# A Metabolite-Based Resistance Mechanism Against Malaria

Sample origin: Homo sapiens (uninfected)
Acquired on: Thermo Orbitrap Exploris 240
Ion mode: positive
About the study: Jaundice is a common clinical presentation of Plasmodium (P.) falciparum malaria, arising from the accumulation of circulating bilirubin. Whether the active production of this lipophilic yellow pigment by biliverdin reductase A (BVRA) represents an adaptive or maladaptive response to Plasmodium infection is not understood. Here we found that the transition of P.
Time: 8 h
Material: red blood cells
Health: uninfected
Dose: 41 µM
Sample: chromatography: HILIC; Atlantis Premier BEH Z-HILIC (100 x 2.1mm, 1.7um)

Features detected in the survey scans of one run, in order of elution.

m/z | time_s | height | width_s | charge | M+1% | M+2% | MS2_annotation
74.0963 | 3 | 9.8e6 | 4 | - | - | - |
60.0443 | 12 | 7.2e5 | 10 | - | - | - |
74.0963 | 22 | 2.1e6 | 7 | - | - | - |
74.0963 | 25 | 1.9e6 | 6 | - | - | - |
60.0442 | 27 | 7.5e5 | 20 | - | - | - |
708.5101 | 43 | 1.3e6 | 5 | 1 | 47 | 11 |
647.4574 | 43 | 1.2e6 | 5 | 1 | 47 | 10 |
398.2318 | 44 | 1.1e6 | 5 | 1 | 25 | - |
350.3258 | 45 | 2.1e6 | 5 | 1 | 24 | 3 |
486.2645 | 46 | 3.8e6 | 6 | 1 | 27 | 5 |
60.0442 | 46 | 1.0e6 | 19 | - | - | - |
485.2683 | 46 | 9.6e5 | 7 | - | - | - |
336.3103 | 46 | 7.1e5 | 5 | 1 | 18 | - |
432.2372 | 47 | 7.9e7 | 5 | 1 | 26 | 4 |
460.2684 | 47 | 7.3e7 | 6 | 1 | 29 | 5 |
415.2107 | 47 | 4.4e7 | 5 | 1 | 26 | 4 |
473.2635 | 47 | 5.2e6 | 6 | 1 | 29 | 4 |
453.1665 | 47 | 5.1e6 | 6 | 1 | 25 | 7 |
459.2479 | 47 | 3.6e6 | 6 | 1 | 36 | - |
437.1925 | 47 | 2.4e6 | 5 | 1 | 30 | 4 |
458.2334 | 47 | 1.9e6 | 6 | 1 | 31 | 12 |
488.2995 | 47 | 1.7e6 | 6 | 1 | 31 | 7 |
846.4402 | 47 | 1.4e6 | 4 | 1 | 48 | 17 |
281.1378 | 47 | 1.2e6 | 6 | 1 | 22 | - | C15H21O5+
277.2004 | 47 | 7.5e5 | 5 | 1 | 13 | - | C14H29O5+
119.0833 | 47 | 6.8e5 | 6 | 1 | 9 | - |
119.0852 | 47 | 6.2e5 | 5 | 1 | 10 | - |
294.2269 | 48 | 1.1e6 | 6 | 1 | 15 | - |
347.1595 | 49 | 1.2e6 | 5 | 1 | 22 | - | C18H23N2O5+
404.2060 | 49 | 7.2e5 | 6 | 1 | 27 | - | C22H30NO6+
98.0961 | 50 | 7.0e6 | 4 | - | - | - | C6H12N+
74.0963 | 50 | 3.0e6 | 23 | - | - | - |
361.1751 | 50 | 1.4e6 | 5 | 1 | 24 | - |
228.1954 | 50 | 7.7e5 | 5 | 1 | 20 | - | C13H26NO2+
384.2949 | 50 | 7.0e5 | 5 | 1 | 19 | - |
80.0493 | 50 | 6.4e5 | 8 | - | - | - |
166.0859 | 51 | 2.8e6 | 6 | 1 | 8 | - | C9H12NO2+
309.2266 | 51 | 1.6e6 | 4 | 1 | 15 | - | C15H33O6+
212.0913 | 51 | 1.4e6 | 5 | - | - | - | C10H14NO4+
98.0962 | 52 | 6.2e6 | 5 | 1 | 7 | - | C6H12N+
